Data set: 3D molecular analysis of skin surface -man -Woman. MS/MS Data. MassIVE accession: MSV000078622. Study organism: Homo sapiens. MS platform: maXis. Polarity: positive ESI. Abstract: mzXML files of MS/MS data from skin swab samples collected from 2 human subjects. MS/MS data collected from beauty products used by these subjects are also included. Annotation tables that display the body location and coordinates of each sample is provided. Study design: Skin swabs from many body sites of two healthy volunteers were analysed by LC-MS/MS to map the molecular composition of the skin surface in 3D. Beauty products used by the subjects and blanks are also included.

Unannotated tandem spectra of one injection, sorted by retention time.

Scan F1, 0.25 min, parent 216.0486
97.9483:787 120.0129:575 129.0689:485 150.0264:999 150.0448:681 155.0960:787 158.9080:606 173.9772:621 174.0270:878 191.9423:636 193.0410:621 196.0104:712 197.0230:651 214.0175:591

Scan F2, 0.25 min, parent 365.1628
112.9044:913 114.9066:792 150.0375:758 156.0981:861 166.9708:999 180.0164:844 193.1018:964 202.0201:878 231.1248:878 235.1351:758 237.0306:792 240.0546:827 305.0457:861 328.9077:895

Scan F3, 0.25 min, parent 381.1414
135.9906:370 167.9235:239 200.0565:245 203.0672:999 215.8641:260 219.0977:245 230.0975:260 249.0531:250 249.9551:291 251.0132:265 262.9613:265 275.9633:260 337.9440:245 379.1373:255

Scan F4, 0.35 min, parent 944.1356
123.9748:693 183.1062:644 359.0466:806 522.8516:596 596.0792:612 597.3721:822 635.4497:758 645.5206:790 664.3914:548 730.1208:693 732.9354:612 754.6945:741 866.8209:612 906.5980:999

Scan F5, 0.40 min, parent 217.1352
82.1135:523 94.9069:953 128.9847:999 152.1099:492 157.0823:523 170.0448:892 172.9527:569 173.1296:676 174.9945:783 176.1201:661 188.9923:630 191.1432:661 198.0486:768 201.1265:799

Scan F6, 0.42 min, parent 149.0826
98.0948:554 103.0529:459 110.9760:729 120.1087:607 123.9638:419 128.0227:594 128.0532:175 129.1184:918 130.0854:513 131.0539:999 132.0065:770 138.1166:338 142.1251:554

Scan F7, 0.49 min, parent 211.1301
93.0343:560 142.9865:560 144.9620:512 151.9729:512 164.9774:512 165.9704:682 175.0712:512 175.0922:597 189.1107:633 190.9594:572 191.9670:597 192.0607:512 193.0132:572 209.0796:999

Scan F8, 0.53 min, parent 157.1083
100.9331:483 106.9922:395 110.0708:439 110.9383:362 110.9781:132 116.9773:516 128.9510:999 135.9482:450 137.0221:307 139.0723:483 142.8757:241 143.0351:241

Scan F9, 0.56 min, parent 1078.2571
122.9667:158 157.0835:999 158.0864:162 259.9336:188 373.8894:149 540.7458:256 735.4479:213 791.9805:132 859.9165:149 861.3699:205 878.7891:154 893.9835:141 931.0239:158 976.7410:171

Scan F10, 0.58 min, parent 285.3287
103.0779:999 103.0951:419 170.8446:409 170.9226:333 173.1644:495 174.8836:209 184.9846:342 197.0135:419 229.1152:447 238.0521:200 262.1256:514 269.2181:285

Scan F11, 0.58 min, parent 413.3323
187.9407:775 223.8988:792 243.1288:620 259.9813:999 283.0708:585 309.1402:620 336.0113:930 344.1274:758 352.1873:637 379.9884:723 380.2755:947 389.1990:758 395.2139:723 396.2708:568

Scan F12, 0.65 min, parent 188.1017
91.0523:367 118.0637:999 119.0810:467 132.0848:321 136.9585:458 142.0658:577 143.0747:440 144.0784:403 145.9281:440 146.0629:559 147.0637:412 163.9454:495 168.0547:486 171.0600:541
